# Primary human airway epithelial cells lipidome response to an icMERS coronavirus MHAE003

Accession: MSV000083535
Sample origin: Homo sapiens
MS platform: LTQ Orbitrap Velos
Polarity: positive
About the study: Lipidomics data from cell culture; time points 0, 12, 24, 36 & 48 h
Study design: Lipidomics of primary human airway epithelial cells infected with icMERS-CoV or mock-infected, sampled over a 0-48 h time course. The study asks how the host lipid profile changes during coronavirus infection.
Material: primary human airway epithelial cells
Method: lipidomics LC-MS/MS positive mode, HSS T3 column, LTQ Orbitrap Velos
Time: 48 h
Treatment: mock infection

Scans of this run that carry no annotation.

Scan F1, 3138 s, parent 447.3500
m/z	rel. int.
109.1395	20
149.0180	111
153.1254	18
209.2086	15
222.2154	19
279.3318	33
289.3329	999
290.2574	21
307.3116	527
308.1588	23
321.3861	45
343.3482	32
390.7020	40
428.6566	51
430.4912	67
431.2607	618
432.2592	31

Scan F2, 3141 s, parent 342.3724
m/z	rel. int.
57.0324	44
129.0629	59
155.2044	109
163.0920	55
181.8878	37
208.1010	36
235.9340	143
247.2409	68
255.3159	106
268.2784	90
281.3513	144
297.2615	84
301.1171	80
312.3273	105
325.3286	999
326.0231	80

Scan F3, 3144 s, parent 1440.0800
m/z	rel. int.
706.7799	839
707.7931	937
708.7771	253
709.8010	12
720.7499	113
721.8088	126
722.7924	24
732.1080	71
732.8557	801
733.8177	999
734.8074	231
746.7881	101
747.8577	175
748.8451	35
818.9137	14
889.8695	52
890.9263	47
891.8737	15
915.9432	49
916.9897	73
917.9819	21
1380.4233	69
1381.4323	45

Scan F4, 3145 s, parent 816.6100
m/z	rel. int.
184.1136	999
184.8277	46
528.5405	12
561.6686	48
603.8091	18
604.8123	19
629.8157	75
630.7851	128
631.7629	750
632.6005	17
675.8574	17
704.9253	13
731.7977	89
757.8156	22
758.8651	32
798.2714	27
798.9011	120
799.7844	21

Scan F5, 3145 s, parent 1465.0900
m/z	rel. int.
706.7975	225
707.7692	370
708.7687	249
709.7433	49
720.8378	24
721.7814	50
722.7587	40
732.0859	66
732.7677	999
733.7841	402
734.7917	26
746.8921	153
747.8046	82
756.8413	228
757.7809	469
758.7919	310
759.8430	62
770.8888	48
771.8372	86
772.8995	45
891.0199	27
891.8948	19
915.9069	67
916.9575	24
940.8881	19
941.9390	26
1405.2871	92
1406.4027	38

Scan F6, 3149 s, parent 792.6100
m/z	rel. int.
184.1764	271
185.2305	78
232.2251	39
522.5858	100
547.8190	35
573.8154	76
585.7783	36
603.8784	52
604.9709	97
605.7937	507
606.7889	320
607.7382	999
633.8074	30
634.7019	33
651.8508	105
694.9457	35
706.8572	58
707.8335	166
732.6088	33
733.6862	244
734.7557	79
736.6726	40
756.3743	28
757.0568	28
757.8124	49
760.9348	45
774.8942	589
775.9598	63

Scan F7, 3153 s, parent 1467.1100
m/z	rel. int.
732.8154	562
733.7992	999
734.7858	650
735.7698	95
746.8318	82
747.8179	155
748.8125	106
749.8811	20
818.9280	12
819.8948	11
915.8673	23
916.9038	58
917.9115	51
918.8268	11
1407.4144	52
1408.4932	19

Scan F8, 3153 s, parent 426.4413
m/z	rel. int.
99.0440	30
132.0863	24
134.9626	26
142.1228	33
187.1108	22
253.1167	23
300.3261	77
327.0086	24
327.3811	75
354.3754	34
366.3734	102
380.3882	34
396.4190	93
398.4363	46
408.4196	999

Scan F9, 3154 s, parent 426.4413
m/z	rel. int.
121.0949	76
142.1227	222
170.2209	81
174.1898	128
186.1848	77
191.1605	82
244.7442	76
293.3653	93
324.3710	94
343.3584	74
364.7081	104
369.8370	62
371.3528	164
380.6603	541
382.6694	146
384.6662	176
391.7668	233
392.9321	121
394.3993	279
396.6757	999
410.7315	65

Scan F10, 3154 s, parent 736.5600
m/z	rel. int.
104.1071	10
124.9999	24
184.0733	999
185.0770	423
186.0777	452
187.0811	106
188.0819	20
736.5700	47

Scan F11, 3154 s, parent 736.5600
m/z	rel. int.
184.1614	999
185.1525	545
186.1794	611
187.2001	129
188.1465	43
309.3864	11
498.5815	16
524.6597	14
526.6412	18
595.7006	223
624.8195	30
636.7520	15
677.7063	12
678.9152	11
693.6595	87
694.3250	16
718.6914	36

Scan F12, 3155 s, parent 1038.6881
m/z	rel. int.
391.3656	38
436.4042	93
462.4833	43
516.8118	40
522.6415	53
524.6661	38
534.7554	334
549.6930	54
552.7897	38
606.5395	47
654.7463	38
655.7786	45
696.9015	49
838.0792	50
858.9640	70
876.8121	205
884.0653	48
964.9486	43
978.9772	92
981.1576	66
989.1063	60
992.6174	41
994.9058	47
998.3997	48
1003.9388	63
1007.0887	349
1021.0028	999
1022.0674	43

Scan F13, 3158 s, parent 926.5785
m/z	rel. int.
364.3866	13
559.9034	24
599.7397	116
600.6676	14
602.7740	12
603.8744	21
615.7974	11
628.7363	11
700.7466	25
725.7137	37
726.8732	83
727.8973	19
732.8168	999
739.8497	20
740.7933	292
741.8845	67
755.7601	25
756.8802	22
813.8956	16
815.1256	13
828.8861	12
866.9628	11
867.9279	17
868.8456	31
894.0569	14
895.0554	29
908.3342	24
909.1196	28

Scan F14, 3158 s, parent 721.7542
m/z	rel. int.
184.1935	999
185.0855	290
186.1974	223
355.7001	151
366.8502	61
369.4375	493
370.3721	105
406.6768	156
459.4938	114
533.8213	62
536.7312	173
537.7664	60
559.7695	67
580.7401	282
583.6522	82
597.8156	118
613.5346	68
645.7894	194
647.6467	467
659.9485	70
661.7246	81
662.8356	197
663.9430	183
665.7024	818
685.8944	58
703.0056	141
703.8008	982
704.8491	127

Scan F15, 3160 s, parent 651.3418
m/z	rel. int.
184.1544	53
322.1956	327
323.2679	34
371.4066	14
538.6378	18
539.6358	21
577.5723	14
591.8453	23
592.7728	18
593.6013	49
594.6047	152
595.5969	179
605.6735	14
615.8740	11
632.8106	103
634.3909	999
635.2842	12

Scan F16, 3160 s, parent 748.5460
m/z	rel. int.
184.1150	999
185.0193	103
198.1193	112
199.1010	44
200.1383	29
340.3355	34
388.4036	54
410.4494	17
492.6712	37
501.7162	41
520.6344	18
548.7513	37
563.7722	38
564.7516	45
565.7736	132
575.6681	15
607.7095	101
670.9014	22
686.0674	17
688.7675	217
689.6880	512
690.6514	41
705.7108	17
712.8948	16
716.7434	17
730.1123	88
730.8978	360
731.7250	16

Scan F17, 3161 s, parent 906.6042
m/z	rel. int.
276.2440	107
308.3662	136
549.7324	999
575.6309	104
584.8173	142
587.7031	150
602.8907	142
603.8000	126
613.8597	206
629.8079	126
640.6167	98
647.7529	120
678.2806	112
752.8439	146
757.8561	102
766.9803	98
786.8090	109
793.9366	218
794.9841	189
804.8274	124
809.0328	134
827.0669	110
832.9967	109
863.2112	162
874.9202	326
888.0457	114
888.9485	981
889.8419	219

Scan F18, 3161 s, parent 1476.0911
m/z	rel. int.
706.8076	21
732.7668	990
733.8293	43
734.8488	18
741.9580	11
742.9435	22
743.9209	38
744.7874	999
745.8557	21
746.8754	156
747.8741	15
758.8438	159
770.8323	33
915.9141	75
927.9875	67
982.0127	10
983.0023	10
1109.9181	74
1110.9945	35
1417.4213	70
1458.3752	14

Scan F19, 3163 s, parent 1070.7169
m/z	rel. int.
498.5167	11
566.8494	130
583.8357	22
584.7642	999
585.6150	48
745.5925	10
746.9218	248
747.7474	11
756.8376	12
757.8488	15
908.8982	406
928.9379	10
996.0416	10
1052.9789	93

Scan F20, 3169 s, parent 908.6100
m/z	rel. int.
308.3770	41
322.3757	31
348.3398	32
350.1991	31
364.4277	81
541.5782	38
566.7946	64
581.7750	61
584.7460	999
585.7921	36
601.8398	108
603.8309	212
604.9531	57
642.5386	39
648.8005	49
722.8560	301
723.7845	75
732.7344	53
747.2407	114
795.9177	37
815.1202	49
832.9038	52
850.9351	61
873.9716	101
877.0206	90
890.2644	39
890.9675	292
891.9875	70

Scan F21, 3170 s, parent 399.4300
m/z	rel. int.
98.0467	140
101.0953	141
162.0887	133
171.1127	495
199.0728	999
203.1409	253
204.1586	166
273.2213	173
299.1605	298
311.8207	129
329.3571	173
329.9692	112
381.3177	396
396.7618	128

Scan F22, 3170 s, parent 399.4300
m/z	rel. int.
148.9095	28
171.1475	93
205.2322	19
207.2629	19
211.2085	22
231.2856	53
255.2631	223
259.3115	17
272.2697	37
285.3050	19
299.3351	999
299.9985	63
337.7498	21
344.3017	16
355.6850	45
371.6911	27
372.6501	37

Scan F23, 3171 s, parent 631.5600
m/z	rel. int.
135.1505	87
145.0889	146
159.1394	92
161.1710	98
163.1423	79
173.1665	103
175.2184	130
177.2005	294
178.2025	218
187.1854	92
189.2323	129
201.1805	79
216.2551	104
267.3254	208
268.3246	214
272.3362	395
290.3353	188
341.4189	383
343.4123	192
345.4100	586
346.3820	999
347.3856	318
556.7245	139
557.7899	168
574.7516	79
575.6842	154
612.7900	80
613.7810	251

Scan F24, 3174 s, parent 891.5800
m/z	rel. int.
331.3889	38
566.7791	63
567.7739	70
583.6279	37
603.7186	42
607.5417	68
608.8628	45
611.7753	48
627.0132	33
629.8260	267
630.7783	307
631.7795	999
632.5553	60
648.7732	59
651.6765	34
732.8640	49
738.7869	34
746.1498	37
760.8003	69
786.0493	40
816.1298	88
828.9435	50
833.9332	79
842.4204	38
857.2852	37
859.8256	266
873.9121	447
874.8035	65

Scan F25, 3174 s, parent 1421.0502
m/z	rel. int.
688.8799	14
690.7673	999
691.8805	12
704.8074	92
732.7644	652
733.7917	26
734.7949	11
746.8986	157
873.7766	28
915.8512	78
1363.4921	56

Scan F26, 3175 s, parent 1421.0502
m/z	rel. int.
566.8186	26
688.7550	999
689.7766	297
691.9551	39
702.9153	162
704.9877	47
707.6178	82
714.9438	62
715.8583	42
730.8568	48
732.8214	353
733.9357	174
740.6239	33
746.9472	268
747.9624	98
748.8487	34
860.7850	41
872.1859	204
900.6960	25
901.4059	50
915.9589	113
918.0067	32
928.8708	23
1046.6722	37
1228.6215	56
1361.6045	34
1385.4973	41
1403.9696	126

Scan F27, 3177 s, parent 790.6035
m/z	rel. int.
184.1309	96
184.9431	12
603.8639	93
604.7672	105
605.7305	742
606.7255	36
607.3804	10
649.8906	14
692.8202	10
732.7521	999

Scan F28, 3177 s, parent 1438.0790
m/z	rel. int.
704.9083	27
705.8443	143
706.7537	768
707.4615	29
720.1531	12
720.8359	115
732.7774	999
733.7482	92
746.8163	102
747.9939	11
791.8534	11
817.9453	14
889.8829	50
915.8667	239
916.9009	89
917.9006	19
1379.3386	50

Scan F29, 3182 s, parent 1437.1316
m/z	rel. int.
703.8387	12
704.8363	40
705.8008	620
719.8867	39
732.7826	999
733.7296	42
746.7979	94
835.8754	14
856.8140	16
888.9503	17
915.8369	935
916.9095	51
1378.4447	14

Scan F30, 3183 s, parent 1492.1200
m/z	rel. int.
732.8148	866
733.7988	909
734.7761	197
735.8130	12
746.8066	130
747.8302	139
748.8565	31
757.9933	26
758.8530	889
759.8152	999
760.7903	242
772.8452	115
773.8405	166
774.8395	28
818.9998	11
844.0247	10
844.9987	14
915.9541	44
916.9009	57
941.9232	41
942.9412	80
943.9268	19
1432.4828	77
1433.5140	43

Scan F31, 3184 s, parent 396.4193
m/z	rel. int.
110.0805	194
219.2509	202
220.0954	228
275.3291	213
295.2241	320
312.6703	375
336.4127	999
337.4045	635
346.3445	872
349.6833	312
351.1096	307
359.7631	474
363.8698	394

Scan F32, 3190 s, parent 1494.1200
m/z	rel. int.
732.8467	364
733.8541	832
734.8236	918
735.8119	394
736.7842	65
746.8718	55
747.8342	136
748.8312	130
749.8870	59
758.8422	362
759.8461	883
760.8290	999
761.8339	521
762.8114	64
772.9208	43
773.8616	130
774.8624	147
775.8690	74
915.9536	20
916.9191	41
917.9856	53
918.9075	34
942.9498	43
943.9244	62
945.0015	48
1433.4802	19
1434.4751	146
1435.5817	38

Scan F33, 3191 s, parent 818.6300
m/z	rel. int.
184.1376	339
185.1293	160
214.1502	74
501.6542	133
518.3854	155
536.4869	110
562.4134	62
564.3087	64
572.8344	61
615.2172	64
630.1061	70
631.7495	186
632.9863	140
633.8831	644
676.8389	97
677.6969	336
706.7678	65
732.9318	215
733.7383	999
734.9703	74
755.8307	60
758.6820	114
759.9274	113
760.7429	526
762.3131	99
785.0583	77
800.8644	412
807.0857	96

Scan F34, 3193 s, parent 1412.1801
m/z	rel. int.
688.8298	15
705.7892	844
706.8203	999
707.7941	252
708.8469	12
719.9421	26
720.7975	35
721.8916	16
758.7737	17
809.9871	15
888.9119	400
889.8961	626
890.8773	187

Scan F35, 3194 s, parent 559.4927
m/z	rel. int.
98.0966	25
109.1013	7
123.1169	10
140.1069	47
236.1744	8
291.2296	13
293.2449	249
319.2595	18
347.2908	7
363.2751	9
373.3077	23
375.3232	36
376.2827	8
391.3064	10
403.3553	7
405.3697	482
430.3718	9
431.3855	26
432.3440	11
447.3680	696
485.4328	25
487.4479	76
488.4061	21
544.4695	93
559.4931	999

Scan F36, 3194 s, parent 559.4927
m/z	rel. int.
293.3351	140
361.7331	24
374.2125	23
413.7730	43
414.7204	37
430.7505	24
432.6581	48
441.7885	24
445.6819	23
448.5070	641
449.1726	52
473.7055	30
474.7353	30
475.6530	48
485.6926	62
487.6581	399
488.6695	54
499.7796	23
501.7716	49
503.2824	311
517.7252	29
523.8145	47
529.7870	31
540.8243	66
541.8309	480
542.8238	95
544.6961	999
545.6767	146

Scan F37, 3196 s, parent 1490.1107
m/z	rel. int.
732.7599	849
733.6587	25
746.7477	113
758.7438	999
759.6746	28
772.7916	144
843.8315	17
856.7708	11
915.9236	44
941.8142	55
1431.3378	54

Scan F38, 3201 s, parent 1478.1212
m/z	rel. int.
717.8761	22
718.7758	38
719.8618	56
720.7520	869
721.7104	20
732.7540	57
733.8134	39
734.7780	130
744.7230	44
745.8827	42
746.8073	27
747.8221	11
758.7468	999
759.7578	67
760.7689	33
772.7513	164
773.8203	14
774.8015	11
805.8932	15
903.9741	45
941.9357	59
942.9349	16
943.8763	19
955.7982	13
1419.4124	58

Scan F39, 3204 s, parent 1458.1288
m/z	rel. int.
308.2767	122
309.3248	75
575.9097	39
584.7316	29
700.8891	79
714.7934	41
722.7751	27
724.8862	49
727.1160	20
733.8604	43
750.0023	35
755.9195	30
759.9152	29
802.9186	26
881.6715	24
882.8950	999
883.8441	786
884.6498	41
919.8990	29
992.2668	27
1045.9089	23
1091.8126	47
1157.1288	35
1162.9929	27
1257.0665	36
1399.5868	55
1407.4109	22
1455.0872	32

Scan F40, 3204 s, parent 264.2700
m/z	rel. int.
79.1114	38
81.1060	244
92.9943	117
123.0064	138
138.1850	132
163.0393	125
164.1669	218
176.1225	129
178.2156	85
191.1038	63
192.0778	115
199.2238	336
205.2075	79
207.2199	586
221.8691	455
229.2859	94
247.2535	999
248.0826	127
255.2969	123

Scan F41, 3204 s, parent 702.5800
m/z	rel. int.
184.1602	89
364.3442	59
504.8071	13
520.6804	35
521.8738	48
522.7368	127
539.6853	19
540.6987	70
561.7387	218
562.8085	12
684.7744	999
685.7975	37

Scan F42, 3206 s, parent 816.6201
m/z	rel. int.
184.1788	588
494.4567	13
556.6655	13
580.8396	14
610.9324	17
629.8137	141
630.7777	190
631.7692	999
632.8830	38
672.6680	15
756.6252	19
757.7966	12
758.8438	368
799.1261	61
799.9003	21

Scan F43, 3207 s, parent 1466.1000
m/z	rel. int.
705.9009	13
706.8074	37
707.8129	39
732.8350	877
733.8060	999
734.7798	214
735.6339	12
746.8295	134
747.8247	136
748.8906	33
758.8359	47
759.9008	68
760.8992	46
818.0143	10
818.8757	17
915.8998	45
916.9200	69
917.8969	15
941.9611	15
942.9196	37
943.9817	35
1406.5409	48
1407.4385	23

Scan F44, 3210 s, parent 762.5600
m/z	rel. int.
124.9995	18
184.0731	999
185.0769	379
186.0774	372
187.0808	88
188.0804	12
208.0278	11

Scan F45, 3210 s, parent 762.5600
m/z	rel. int.
184.2016	384
185.1502	174
186.1407	164
187.2108	41
577.7434	999
578.7118	23
621.8772	33

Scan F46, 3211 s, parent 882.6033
m/z	rel. int.
308.2258	999
504.7096	97
521.6497	105
544.6387	139
561.8693	228
564.0085	118
585.8021	202
589.9650	143
601.8420	126
603.9377	211
611.9761	93
613.8676	98
628.6060	152
696.7716	786
697.7367	416
707.7598	129
726.8846	103
742.9067	285
769.9053	139
770.8317	161
778.0023	120
822.8403	681
824.0430	196
824.8853	192
846.1906	150
850.8755	92
864.9597	457
865.9680	204

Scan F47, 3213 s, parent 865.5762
m/z	rel. int.
491.6990	32
583.5619	22
605.7695	83
625.6474	10
664.7294	13
680.8584	60
732.8018	169
733.7844	440
734.7900	999
735.9990	10
737.0266	10
790.7576	14
806.3822	11
807.8883	20
847.3573	12
847.9600	62
848.8523	52

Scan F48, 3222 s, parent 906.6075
m/z	rel. int.
231.0253	109
301.1992	105
329.1704	80
402.3770	50
429.3018	421
533.7869	79
586.7197	113
597.7974	283
629.9086	487
633.7141	181
677.9429	217
726.7291	269
761.9703	441
792.8566	194
795.2710	371
878.3203	82
889.2390	999
890.0374	366

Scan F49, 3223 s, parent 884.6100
m/z	rel. int.
308.2571	181
309.2936	166
352.3238	242
420.1837	107
476.5626	107
549.7211	166
559.7291	207
561.8022	106
587.8567	230
602.6013	105
603.8097	166
605.8052	103
615.6664	117
629.9878	156
630.7000	112
690.1859	130
690.8867	353
743.9940	218
773.0243	209
784.8009	117
787.1831	114
824.9242	245
826.8763	595
850.1675	127
852.9698	178
866.0000	275
866.9485	999
867.9214	146

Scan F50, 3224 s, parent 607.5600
m/z	rel. int.
152.1515	139
532.7599	999
533.7772	231
550.6736	499
551.5975	439
588.8992	167
589.8225	211

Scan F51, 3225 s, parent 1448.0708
m/z	rel. int.
688.8585	43
690.8741	240
705.0107	32
714.8228	167
715.8290	321
716.7946	999
717.6116	30
721.0968	34
729.8337	32
730.9122	52
732.8102	742
733.8596	206
735.0054	86
746.9560	106
747.9768	34
758.8741	869
759.7426	74
783.0474	29
801.8629	23
818.0000	58
899.1028	53
899.9957	40
915.8785	54
926.9346	24
1021.0748	28
1147.4353	25
1389.4955	50
1432.8163	47
